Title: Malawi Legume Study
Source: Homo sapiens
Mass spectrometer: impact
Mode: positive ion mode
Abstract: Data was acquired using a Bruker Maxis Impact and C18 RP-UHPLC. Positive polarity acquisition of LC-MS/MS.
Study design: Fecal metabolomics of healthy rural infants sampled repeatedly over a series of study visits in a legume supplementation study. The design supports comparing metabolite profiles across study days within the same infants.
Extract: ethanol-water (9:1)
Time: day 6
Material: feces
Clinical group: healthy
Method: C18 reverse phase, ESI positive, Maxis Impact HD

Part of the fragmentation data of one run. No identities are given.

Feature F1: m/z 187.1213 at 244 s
peak_list <- data.frame(mz = c(187.1205, 177.0194, 165.0228, 164.9852, 163.9446, 163.1156, 159.9641, 148.9703, 142.9681, 136.9262),
  intensity = c(100, 6, 7, 8, 6, 9, 7, 7, 8, 6))

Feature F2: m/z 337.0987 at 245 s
peak_list <- data.frame(mz = c(335.2275, 334.0280, 328.9318, 306.9183, 294.9002, 290.8950, 277.9543, 272.0167, 194.1276, 170.0694),
  intensity = c(100, 58, 66, 52, 92, 50, 62, 54, 60, 58))

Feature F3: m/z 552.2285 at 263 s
peak_list <- data.frame(mz = c(530.2258, 529.2132, 512.2133, 511.1991, 493.1894, 431.2445, 414.2365, 413.2403, 413.1957, 302.3543),
  intensity = c(25, 100, 15, 30, 16, 13, 17, 42, 15, 13))

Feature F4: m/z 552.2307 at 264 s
peak_list <- data.frame(mz = c(531.2115, 530.2167, 529.2151, 511.2154, 493.1931, 432.2542, 431.2494, 414.2485, 413.2323, 395.2291),
  intensity = c(17, 14, 100, 25, 29, 16, 18, 18, 34, 14))

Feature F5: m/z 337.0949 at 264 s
peak_list <- data.frame(mz = c(335.2704, 329.1837, 311.0963, 289.0742, 287.0926, 274.9314, 266.9283, 254.9672, 197.1539, 99.0062),
  intensity = c(77, 68, 84, 80, 100, 68, 91, 95, 77, 68))

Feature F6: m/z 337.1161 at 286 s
peak_list <- data.frame(mz = c(331.2143, 319.9047, 313.9053, 308.9460, 297.0596, 268.9804, 244.9304, 173.0094, 149.9099, 83.0750),
  intensity = c(69, 78, 100, 67, 73, 78, 93, 96, 76, 73))

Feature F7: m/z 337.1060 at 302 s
peak_list <- data.frame(mz = c(337.1019, 330.9198, 325.9424, 293.1330, 253.1298, 216.0116, 188.8704, 187.9630, 178.0587, 135.0104),
  intensity = c(100, 8, 14, 13, 8, 8, 8, 10, 11, 9))

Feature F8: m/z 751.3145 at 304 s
peak_list <- data.frame(mz = c(718.2604, 708.9820, 680.0587, 667.6181, 633.9804, 461.9988, 438.1986, 437.1953, 299.9507, 118.9930),
  intensity = c(7, 7, 9, 8, 8, 8, 17, 100, 9, 9))

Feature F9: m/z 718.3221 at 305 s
peak_list <- data.frame(mz = c(585.2718, 432.1891, 431.1838, 408.7390, 348.1793, 331.2138, 305.0165, 300.1449, 299.1442, 187.0217),
  intensity = c(19, 22, 18, 11, 10, 10, 10, 24, 100, 10))

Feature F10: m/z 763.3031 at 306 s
peak_list <- data.frame(mz = c(761.3019, 720.9562, 704.5254, 476.1750, 475.1691, 300.1433, 299.1407, 271.1412, 241.1313, 212.1280),
  intensity = c(7, 4, 5, 30, 58, 21, 100, 4, 12, 5))

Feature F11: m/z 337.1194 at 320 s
peak_list <- data.frame(mz = c(315.8800, 293.0275, 284.0276, 274.3274, 272.0526, 263.9963, 230.9658, 157.0509, 93.0660, 91.0505),
  intensity = c(74, 77, 97, 86, 69, 100, 74, 74, 80, 77))

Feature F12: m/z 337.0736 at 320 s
peak_list <- data.frame(mz = c(331.2171, 312.9026, 299.1916, 274.2039, 259.1991, 221.0148, 184.1823, 162.0985, 99.9822, 98.9857),
  intensity = c(44, 47, 50, 47, 42, 37, 44, 37, 39, 100))

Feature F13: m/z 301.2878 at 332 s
peak_list <- data.frame(mz = c(284.2869, 283.2836, 282.2797, 264.2752, 252.2683, 121.1006, 107.0863),
  intensity = c(13, 47, 100, 8, 8, 5, 6))

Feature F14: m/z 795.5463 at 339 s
peak_list <- data.frame(mz = c(795.5447, 777.6340, 715.8566, 677.1135, 663.0254, 627.0170, 396.9621, 185.0739, 152.0729, 111.9779),
  intensity = c(100, 3, 4, 3, 5, 4, 3, 4, 3, 4))

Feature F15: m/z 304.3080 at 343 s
peak_list <- data.frame(mz = c(300.1982, 288.0648, 284.2929, 280.1839, 278.9071, 277.0232, 266.9988, 212.2351, 154.9369, 121.1001),
  intensity = c(28, 39, 53, 29, 29, 38, 28, 100, 26, 28))

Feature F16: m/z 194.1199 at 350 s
peak_list <- data.frame(mz = c(194.1171, 188.9755, 183.0357, 160.9223, 159.0122, 153.1003, 152.0760, 151.9519, 135.0875, 135.0432),
  intensity = c(100, 9, 11, 7, 8, 8, 10, 11, 11, 32))

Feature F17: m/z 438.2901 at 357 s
peak_list <- data.frame(mz = c(438.2878, 435.7833, 435.2851, 431.0336, 398.4316, 398.0682, 388.8174, 262.0307, 236.9255, 232.9264),
  intensity = c(100, 8, 6, 5, 5, 5, 6, 4, 4, 5))

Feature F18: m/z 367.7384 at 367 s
peak_list <- data.frame(mz = c(303.1498, 293.1609, 286.1678, 277.1530, 275.1561, 258.0393, 257.1414, 216.9862, 184.0751, 167.0405),
  intensity = c(40, 56, 18, 36, 100, 16, 36, 16, 27, 13))

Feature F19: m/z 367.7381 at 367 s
peak_list <- data.frame(mz = c(366.1444, 293.1615, 277.1593, 276.1575, 275.1537, 275.0807, 257.1422, 184.0743, 162.9511, 112.9810),
  intensity = c(24, 52, 69, 40, 100, 24, 22, 33, 22, 25))

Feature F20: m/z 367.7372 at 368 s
peak_list <- data.frame(mz = c(293.1681, 286.1581, 277.1538, 276.1567, 275.1512, 258.0500, 257.1405, 255.0068, 239.1304, 184.0739),
  intensity = c(35, 49, 100, 24, 65, 19, 24, 20, 18, 44))

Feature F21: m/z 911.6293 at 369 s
peak_list <- data.frame(mz = c(911.6291, 726.7292, 706.2689, 678.9864, 516.3339, 512.2437, 455.1642, 359.0608, 175.1453, 104.1067),
  intensity = c(100, 5, 5, 7, 6, 6, 5, 6, 6, 12))

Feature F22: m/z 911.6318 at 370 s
peak_list <- data.frame(mz = c(911.6340, 907.9216, 907.6741, 891.6788, 664.0386, 449.1209, 389.2572, 337.0596, 184.0703, 104.1074),
  intensity = c(100, 3, 8, 3, 4, 4, 3, 3, 3, 6))

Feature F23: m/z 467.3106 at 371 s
peak_list <- data.frame(mz = c(467.3074, 465.2595, 464.2913, 435.1789, 434.7572, 423.3352, 357.1335, 313.2043, 293.9400, 112.9955),
  intensity = c(100, 4, 5, 5, 5, 5, 5, 5, 5, 5))

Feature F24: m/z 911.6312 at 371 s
peak_list <- data.frame(mz = c(911.6286, 907.6862, 518.3280, 512.8643, 459.2479, 321.9756, 184.0763, 175.1406, 104.1046, 97.0325),
  intensity = c(100, 4, 2, 2, 5, 2, 2, 3, 2, 2))

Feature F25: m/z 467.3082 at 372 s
peak_list <- data.frame(mz = c(467.3083, 465.7448, 447.0803, 436.7408, 425.7416, 244.9799, 227.1236, 213.0027, 155.0865, 140.0675),
  intensity = c(100, 7, 7, 7, 7, 8, 6, 7, 8, 6))

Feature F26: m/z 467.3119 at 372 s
peak_list <- data.frame(mz = c(467.3107, 464.2981, 461.9133, 450.2125, 449.2590, 398.1373, 397.1156, 395.0207, 390.0574, 101.0945),
  intensity = c(100, 21, 7, 9, 8, 7, 7, 7, 7, 7))

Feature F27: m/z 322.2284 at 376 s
peak_list <- data.frame(mz = c(322.2287, 317.0915, 303.2542, 218.1262, 217.1300, 206.0771, 167.0187, 137.1018, 131.0068, 112.0294),
  intensity = c(100, 9, 10, 10, 60, 13, 21, 9, 10, 16))

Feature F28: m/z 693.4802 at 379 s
peak_list <- data.frame(mz = c(693.4761, 638.0569, 629.0421, 552.5402, 535.0761, 379.2359, 339.0871, 257.0475, 244.1519, 198.9830),
  intensity = c(100, 9, 7, 11, 9, 7, 9, 7, 7, 8))

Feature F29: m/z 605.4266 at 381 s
peak_list <- data.frame(mz = c(605.4241, 590.0237, 572.7859, 562.0332, 552.5277, 521.5196, 245.1092, 177.0657, 172.9626, 98.0136),
  intensity = c(100, 10, 8, 10, 10, 10, 9, 10, 10, 10))

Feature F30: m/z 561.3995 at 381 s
peak_list <- data.frame(mz = c(561.3964, 559.5126, 479.1026, 475.6728, 379.9540, 375.2408, 109.1025, 104.1089, 97.9287, 84.9602),
  intensity = c(100, 8, 7, 11, 7, 9, 7, 6, 8, 9))

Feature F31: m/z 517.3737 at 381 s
peak_list <- data.frame(mz = c(517.3743, 460.2625, 313.2764, 310.9855, 297.2866, 184.0720, 159.9462, 124.9997, 104.1080, 90.9918),
  intensity = c(100, 6, 7, 4, 6, 9, 5, 5, 22, 5))

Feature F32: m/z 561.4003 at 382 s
peak_list <- data.frame(mz = c(561.3956, 495.2243, 460.9445, 388.1790, 363.2274, 277.9253, 267.9009, 249.9141, 243.1568, 137.1009),
  intensity = c(100, 7, 6, 5, 7, 5, 9, 6, 8, 5))

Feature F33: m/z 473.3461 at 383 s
peak_list <- data.frame(mz = c(473.3493, 439.9948, 419.9612, 361.9308, 264.2709, 194.1915, 194.1557, 175.1343, 167.1284, 117.0903),
  intensity = c(100, 9, 8, 9, 9, 9, 10, 17, 10, 21))

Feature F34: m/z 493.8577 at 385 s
peak_list <- data.frame(mz = c(478.3287, 418.3216, 417.3127, 216.0924, 185.0793, 184.0762, 163.0232, 125.0008, 104.1069, 81.0684),
  intensity = c(6, 7, 8, 6, 6, 100, 9, 9, 15, 7))

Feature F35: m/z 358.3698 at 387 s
peak_list <- data.frame(mz = c(358.3683, 340.3539, 333.0592, 330.1897, 297.6730, 168.9975, 156.9630, 149.1339, 148.8966, 103.0581),
  intensity = c(100, 7, 6, 7, 7, 7, 7, 9, 6, 7))

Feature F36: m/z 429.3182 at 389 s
peak_list <- data.frame(mz = c(429.3200, 401.9503, 396.3630, 386.0611, 257.1805, 232.9225, 226.9503, 216.9808, 188.1055, 140.0724),
  intensity = c(100, 9, 9, 11, 10, 8, 8, 8, 9, 8))

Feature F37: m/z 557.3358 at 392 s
peak_list <- data.frame(mz = c(557.3314, 530.2513, 519.6072, 469.3394, 467.0212, 449.3152, 375.1468, 322.0968, 279.0712, 89.0607),
  intensity = c(100, 11, 11, 14, 13, 11, 11, 12, 11, 12))

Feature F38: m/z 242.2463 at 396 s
peak_list <- data.frame(mz = c(240.2029, 231.0536, 221.1277, 151.0460, 99.0798, 99.0409, 84.9592),
  intensity = c(41, 37, 100, 37, 43, 51, 45))

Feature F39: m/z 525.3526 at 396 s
peak_list <- data.frame(mz = c(525.3513, 522.3718, 509.4083, 508.3099, 421.2719, 342.3058, 341.3098, 198.1458, 117.0890, 88.0383),
  intensity = c(100, 4, 8, 8, 7, 5, 21, 4, 5, 7))

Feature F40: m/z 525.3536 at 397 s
peak_list <- data.frame(mz = c(525.3525, 523.3579, 522.8417, 522.3449, 510.4156, 421.2643, 341.3047, 339.2830, 233.0998, 106.0488),
  intensity = c(100, 3, 3, 3, 4, 6, 19, 5, 3, 5))

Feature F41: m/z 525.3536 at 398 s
peak_list <- data.frame(mz = c(525.3530, 465.2432, 421.2735, 354.3025, 342.3059, 341.3062, 244.1765, 173.0224, 117.0930, 106.0506),
  intensity = c(100, 3, 4, 5, 3, 20, 4, 3, 4, 6))

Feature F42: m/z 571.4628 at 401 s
peak_list <- data.frame(mz = c(571.4678, 553.4341, 472.8537, 455.5595, 371.2252, 358.0965, 313.2883, 161.0386, 133.0881, 89.0600),
  intensity = c(27, 36, 20, 19, 100, 28, 23, 20, 76, 68))

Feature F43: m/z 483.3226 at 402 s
peak_list <- data.frame(mz = c(481.2601, 464.3102, 421.2781, 342.3111, 341.3074, 341.2591, 310.3175, 283.1756, 133.0881, 104.1067),
  intensity = c(14, 31, 13, 27, 100, 15, 11, 19, 12, 21))

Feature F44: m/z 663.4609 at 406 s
peak_list <- data.frame(mz = c(663.4686, 524.4722, 523.5026, 523.4651, 394.1086, 264.2625, 199.0415, 191.1161, 187.1692, 136.0633),
  intensity = c(100, 15, 10, 19, 10, 11, 10, 12, 10, 19))

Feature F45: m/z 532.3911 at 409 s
peak_list <- data.frame(mz = c(532.3873, 529.2869, 495.3804, 303.1832, 291.2164, 223.1560, 204.1575, 175.1320, 172.9989, 117.0935),
  intensity = c(100, 36, 35, 85, 24, 22, 28, 87, 25, 69))

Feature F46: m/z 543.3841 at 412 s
peak_list <- data.frame(mz = c(541.5455, 540.5403, 331.2139, 233.1796, 215.1485, 186.1252, 177.1651, 175.1344, 117.0910, 81.0286),
  intensity = c(26, 26, 16, 16, 28, 32, 15, 57, 100, 31))

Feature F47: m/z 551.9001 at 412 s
peak_list <- data.frame(mz = c(548.4941, 519.1108, 498.3028, 320.0792, 302.2039, 215.1402, 197.1133, 187.2374, 117.0894, 81.0330),
  intensity = c(67, 62, 72, 74, 79, 69, 59, 90, 90, 100))

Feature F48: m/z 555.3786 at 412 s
peak_list <- data.frame(mz = c(555.3769, 553.3916, 543.9019, 506.9399, 487.3160, 337.2161, 221.1017, 148.1013, 117.0901, 81.0299),
  intensity = c(100, 7, 9, 9, 7, 7, 7, 8, 13, 10))

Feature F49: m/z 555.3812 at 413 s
peak_list <- data.frame(mz = c(555.3797, 553.8549, 553.2291, 521.7810, 488.3361, 396.3439, 369.3346, 361.1731, 261.9840, 256.2638),
  intensity = c(100, 12, 14, 13, 13, 11, 18, 11, 12, 10))

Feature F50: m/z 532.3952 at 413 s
peak_list <- data.frame(mz = c(513.4096, 465.8130, 354.3291, 291.7323, 282.2810, 244.8847, 204.1593, 175.1348, 117.0906, 108.0843),
  intensity = c(9, 11, 9, 9, 10, 11, 9, 100, 66, 16))

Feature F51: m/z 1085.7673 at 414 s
peak_list <- data.frame(mz = c(1085.7579, 1083.2396, 1055.7474, 1020.7444, 940.6117, 779.3112, 729.1928, 664.2936, 451.2568, 196.9985),
  intensity = c(100, 10, 10, 7, 8, 7, 8, 7, 7, 7))

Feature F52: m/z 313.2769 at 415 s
peak_list <- data.frame(mz = c(313.2734, 297.7480, 197.8848, 159.0843, 153.0929, 149.0638, 122.1062, 120.0665, 97.0989, 85.1008),
  intensity = c(100, 14, 10, 7, 7, 14, 7, 12, 7, 10))

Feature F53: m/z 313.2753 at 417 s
peak_list <- data.frame(mz = c(313.2769, 296.2946, 278.2795, 275.9752, 239.2374, 219.2142, 203.1492, 163.1112, 149.0605, 95.0810),
  intensity = c(100, 3, 4, 5, 6, 4, 8, 3, 4, 5))

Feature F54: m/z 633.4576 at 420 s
peak_list <- data.frame(mz = c(633.4612, 630.6202, 630.4798, 570.3232, 519.2404, 490.9157, 448.3529, 402.9585, 185.1008, 119.0891),
  intensity = c(100, 12, 8, 7, 8, 8, 11, 7, 9, 11))

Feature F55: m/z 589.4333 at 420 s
peak_list <- data.frame(mz = c(589.4310, 572.0714, 529.2465, 506.9688, 413.1681, 325.0064, 318.9558, 237.1040, 233.1751, 180.0783),
  intensity = c(100, 8, 8, 5, 7, 6, 5, 6, 6, 7))

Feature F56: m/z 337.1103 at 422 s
peak_list <- data.frame(mz = c(337.1074, 335.2606, 319.3094, 293.1646, 237.1876, 156.1420, 109.1009, 93.0699, 83.0766, 81.0716),
  intensity = c(100, 5, 4, 5, 4, 4, 4, 5, 5, 5))

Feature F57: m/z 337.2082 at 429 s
peak_list <- data.frame(mz = c(337.2101, 335.2225, 335.1744, 326.9170, 227.0566, 205.0214, 188.9871, 174.9625, 148.9828, 131.0050),
  intensity = c(100, 86, 69, 56, 58, 67, 55, 55, 64, 53))

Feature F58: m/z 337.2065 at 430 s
peak_list <- data.frame(mz = c(337.2086, 315.7134, 205.0215, 199.0050, 198.0189, 185.0125, 178.0407, 170.0321, 164.9998, 142.9823),
  intensity = c(100, 46, 44, 32, 32, 56, 35, 37, 37, 33))

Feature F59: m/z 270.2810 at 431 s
peak_list <- data.frame(mz = c(270.2845, 263.1439, 248.2331, 237.1511, 228.2362, 189.0105, 159.0904, 131.0589, 128.0630, 102.0948),
  intensity = c(100, 7, 5, 7, 7, 9, 5, 8, 6, 7))

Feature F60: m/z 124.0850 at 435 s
peak_list <- data.frame(mz = c(124.0867, 107.0612, 83.0583),
  intensity = c(100, 5, 7))

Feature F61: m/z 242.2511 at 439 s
peak_list <- data.frame(mz = c(242.2521, 187.0626, 184.8940, 174.0258, 127.0749, 113.1342, 111.1159, 105.0605),
  intensity = c(100, 8, 6, 9, 9, 9, 11, 8))

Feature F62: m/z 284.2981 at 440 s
peak_list <- data.frame(mz = c(270.1367, 265.2616, 242.2525, 237.1505, 167.1453, 149.1301, 140.0372, 102.0663, 90.9730, 88.0768),
  intensity = c(58, 52, 100, 54, 67, 56, 71, 63, 48, 56))

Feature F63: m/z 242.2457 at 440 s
peak_list <- data.frame(mz = c(201.9984, 201.1802, 186.9958, 185.8143, 86.1040, 85.0921, 82.9394),
  intensity = c(62, 100, 53, 56, 100, 68, 82))

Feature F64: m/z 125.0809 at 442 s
peak_list <- data.frame(mz = c(125.0816, 115.9685, 108.9618, 108.0439),
  intensity = c(100, 45, 37, 53))

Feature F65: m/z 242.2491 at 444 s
peak_list <- data.frame(mz = c(242.2506, 224.2404, 217.9516, 194.0476, 192.0379, 144.1342, 134.9909, 115.8993, 84.0787, 83.0870),
  intensity = c(100, 3, 3, 2, 3, 4, 3, 5, 3, 4))

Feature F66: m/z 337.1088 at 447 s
peak_list <- data.frame(mz = c(337.1067, 331.2161, 313.2181, 301.2632, 233.2262, 214.8795, 171.0302, 111.0807),
  intensity = c(100, 10, 6, 4, 4, 4, 4, 4))

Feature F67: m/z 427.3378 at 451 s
peak_list <- data.frame(mz = c(427.3351, 424.8455, 349.0946, 336.3379, 305.2384, 304.1511, 251.0646, 178.9025, 177.1326, 128.9550),
  intensity = c(100, 9, 8, 10, 9, 12, 10, 9, 10, 9))

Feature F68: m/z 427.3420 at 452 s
peak_list <- data.frame(mz = c(427.3438, 425.4050, 425.3115, 375.2160, 343.2496, 275.1712, 226.9325, 224.8724, 221.9260, 128.9677),
  intensity = c(100, 12, 10, 6, 7, 10, 6, 10, 7, 6))

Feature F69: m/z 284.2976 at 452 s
peak_list <- data.frame(mz = c(284.2987, 265.2600, 247.2458, 206.1235, 191.1766, 153.1277, 108.0874, 83.0885, 81.0689, 80.9481),
  intensity = c(100, 12, 9, 10, 9, 8, 7, 7, 11, 13))

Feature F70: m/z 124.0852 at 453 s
peak_list <- data.frame(mz = c(124.0879, 115.9679, 83.0599),
  intensity = c(100, 4, 7))

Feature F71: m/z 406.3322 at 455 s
peak_list <- data.frame(mz = c(406.3318, 361.3215, 361.2609, 360.3234, 357.2306, 339.2263, 216.7964, 185.0759, 184.0697, 97.0982),
  intensity = c(100, 5, 5, 20, 10, 9, 5, 4, 6, 7))

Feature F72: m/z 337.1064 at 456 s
peak_list <- data.frame(mz = c(337.1060, 321.3163, 310.8745, 279.1264, 232.8879, 226.2188, 221.2240, 205.0790, 153.0551, 109.1014),
  intensity = c(100, 5, 6, 9, 6, 6, 6, 6, 7, 9))

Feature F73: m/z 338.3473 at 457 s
peak_list <- data.frame(mz = c(338.3488, 294.0019, 280.9359, 198.9187, 184.8854, 114.0790),
  intensity = c(100, 48, 31, 33, 43, 43))

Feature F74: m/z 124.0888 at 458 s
peak_list <- data.frame(mz = c(124.0881, 77.0384),
  intensity = c(100, 7))

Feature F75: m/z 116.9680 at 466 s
peak_list <- data.frame(mz = c(102.8842, 94.9410, 92.9515, 76.9315, 74.9360, 74.9233),
  intensity = c(92, 43, 100, 62, 52, 55))

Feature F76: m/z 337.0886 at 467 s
peak_list <- data.frame(mz = c(335.3027, 335.2242, 333.8663, 310.8427, 309.9023, 303.1786, 298.7718, 242.8493, 205.0953, 78.9604),
  intensity = c(53, 59, 72, 78, 63, 100, 94, 94, 56, 88))

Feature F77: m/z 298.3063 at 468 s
peak_list <- data.frame(mz = c(298.3084, 275.2599, 257.2520, 256.2654, 256.2325, 251.2476, 239.2363, 221.1506, 215.0808, 85.0283),
  intensity = c(100, 4, 3, 50, 3, 3, 3, 3, 3, 4))

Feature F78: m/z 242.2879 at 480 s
peak_list <- data.frame(mz = c(217.0344, 180.1697, 107.9679, 85.1019),
  intensity = c(86, 95, 100, 100))

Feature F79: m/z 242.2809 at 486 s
peak_list <- data.frame(mz = c(204.1041, 147.0456, 85.1007, 83.0857),
  intensity = c(45, 21, 100, 32))

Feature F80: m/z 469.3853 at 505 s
peak_list <- data.frame(mz = c(469.3884, 467.3104, 467.2787, 466.5481, 352.8040, 284.8172, 268.8109, 262.8340, 162.9072, 89.0594),
  intensity = c(100, 10, 7, 5, 8, 17, 5, 5, 14, 5))

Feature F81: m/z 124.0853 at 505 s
peak_list <- data.frame(mz = c(124.0867, 116.9775, 107.0614, 101.9399, 74.9359),
  intensity = c(100, 2, 1, 1, 1))

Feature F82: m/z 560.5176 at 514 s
peak_list <- data.frame(mz = c(560.5230, 557.4058, 468.4179, 346.7864, 282.2814, 265.1840, 226.9539, 185.1518, 184.8905, 154.9146),
  intensity = c(100, 11, 11, 11, 20, 11, 16, 11, 15, 11))

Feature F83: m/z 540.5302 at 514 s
peak_list <- data.frame(mz = c(540.5359, 538.5403, 537.5344, 311.2938, 299.3064, 284.2859, 283.2722, 282.2798, 281.2941, 256.2641),
  intensity = c(100, 27, 45, 9, 19, 13, 26, 98, 20, 13))

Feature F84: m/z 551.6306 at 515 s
peak_list <- data.frame(mz = c(551.6304, 531.8764, 384.7374, 298.3521, 296.2632, 282.2860, 281.2875, 190.8999, 184.8873, 175.1318),
  intensity = c(100, 11, 9, 33, 11, 14, 9, 9, 12, 9))

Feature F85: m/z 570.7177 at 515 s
peak_list <- data.frame(mz = c(570.7208, 568.7786, 568.5656, 568.4936, 446.7180, 312.3005, 302.2058, 285.2964, 284.2897, 283.2629),
  intensity = c(100, 10, 74, 16, 12, 15, 7, 11, 8, 10))

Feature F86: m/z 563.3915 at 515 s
peak_list <- data.frame(mz = c(561.5307, 561.3237, 560.5201, 284.8162, 280.2686, 226.9469, 184.8911, 149.1364, 107.9727, 80.9494),
  intensity = c(11, 20, 100, 12, 11, 10, 14, 9, 8, 8))

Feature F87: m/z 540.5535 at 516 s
peak_list <- data.frame(mz = c(538.5348, 537.5361, 311.2919, 300.3096, 299.3048, 284.2903, 283.2861, 282.2815, 281.2961, 256.2649),
  intensity = c(17, 15, 9, 7, 15, 8, 25, 100, 8, 15))

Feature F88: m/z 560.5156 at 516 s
peak_list <- data.frame(mz = c(560.5153, 558.5311, 515.4988, 384.7798, 353.8097, 351.2290, 343.7707, 310.8336, 282.1761, 185.8851),
  intensity = c(100, 8, 8, 7, 7, 7, 9, 7, 7, 11))

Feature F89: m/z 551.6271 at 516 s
peak_list <- data.frame(mz = c(551.6294, 539.2891, 299.3056, 298.3466, 296.2946, 282.2874, 268.2656, 216.9215, 184.8834, 117.0902),
  intensity = c(100, 18, 36, 52, 18, 26, 15, 26, 19, 23))

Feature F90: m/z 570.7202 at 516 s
peak_list <- data.frame(mz = c(570.7180, 568.5673, 567.6284, 565.3071, 312.3060, 311.2955, 299.3056, 284.2906, 283.2645, 83.0608),
  intensity = c(100, 65, 24, 10, 10, 21, 9, 21, 17, 9))

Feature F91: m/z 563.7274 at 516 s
peak_list <- data.frame(mz = c(561.5255, 561.3945, 561.3617, 560.5244, 310.3121, 283.2628, 282.2785, 281.2932, 241.9920, 158.9633),
  intensity = c(32, 12, 13, 100, 15, 32, 31, 15, 13, 26))

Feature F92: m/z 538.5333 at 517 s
peak_list <- data.frame(mz = c(538.5390, 311.2970, 299.3062, 284.2958, 283.2776, 282.2799, 281.2988, 256.2646),
  intensity = c(20, 7, 20, 12, 18, 100, 16, 6))

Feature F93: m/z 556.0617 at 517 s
peak_list <- data.frame(mz = c(553.3487, 548.7514, 367.2616, 311.2956, 310.8347, 284.8162, 282.2897, 254.2982, 226.9590, 184.8930),
  intensity = c(100, 57, 69, 71, 59, 83, 90, 57, 86, 71))

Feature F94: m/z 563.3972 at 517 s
peak_list <- data.frame(mz = c(563.3889, 561.5291, 561.4011, 561.3131, 560.5183, 559.5221, 385.2973, 353.7997, 215.1477, 117.0918),
  intensity = c(12, 32, 13, 11, 100, 16, 11, 10, 14, 21))

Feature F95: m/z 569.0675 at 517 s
peak_list <- data.frame(mz = c(566.6329, 566.5763, 524.2990, 352.8029, 346.7956, 312.3262, 311.3100, 285.8151, 284.2976, 283.2617),
  intensity = c(66, 55, 38, 67, 43, 41, 43, 86, 54, 100))

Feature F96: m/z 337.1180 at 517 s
peak_list <- data.frame(mz = c(335.2999, 290.8899, 168.0689, 81.0643, 80.9439),
  intensity = c(41, 72, 64, 100, 69))

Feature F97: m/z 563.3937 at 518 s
peak_list <- data.frame(mz = c(561.5201, 560.5239, 559.5289, 310.3082, 284.8140, 282.2806, 215.1455, 184.8883, 175.1385, 117.0902),
  intensity = c(40, 100, 14, 17, 14, 16, 17, 17, 24, 24))

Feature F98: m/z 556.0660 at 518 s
peak_list <- data.frame(mz = c(554.3648, 553.6293, 447.8289, 413.1075, 352.7994, 283.2601, 255.1488, 216.9068, 209.0694, 190.9028),
  intensity = c(67, 65, 69, 65, 85, 100, 73, 82, 64, 65))

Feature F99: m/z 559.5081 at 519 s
peak_list <- data.frame(mz = c(556.5177, 344.7662, 342.7733, 233.1688, 226.9431, 184.8918, 175.1323, 99.0803, 90.9753, 81.0300),
  intensity = c(55, 56, 57, 53, 76, 49, 55, 51, 65, 100))

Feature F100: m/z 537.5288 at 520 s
peak_list <- data.frame(mz = c(537.5357, 336.9287, 311.2938, 300.3093, 299.3058, 284.2964, 283.2809, 282.2809, 281.2975, 256.2622),
  intensity = c(92, 8, 13, 10, 23, 9, 17, 100, 20, 5))
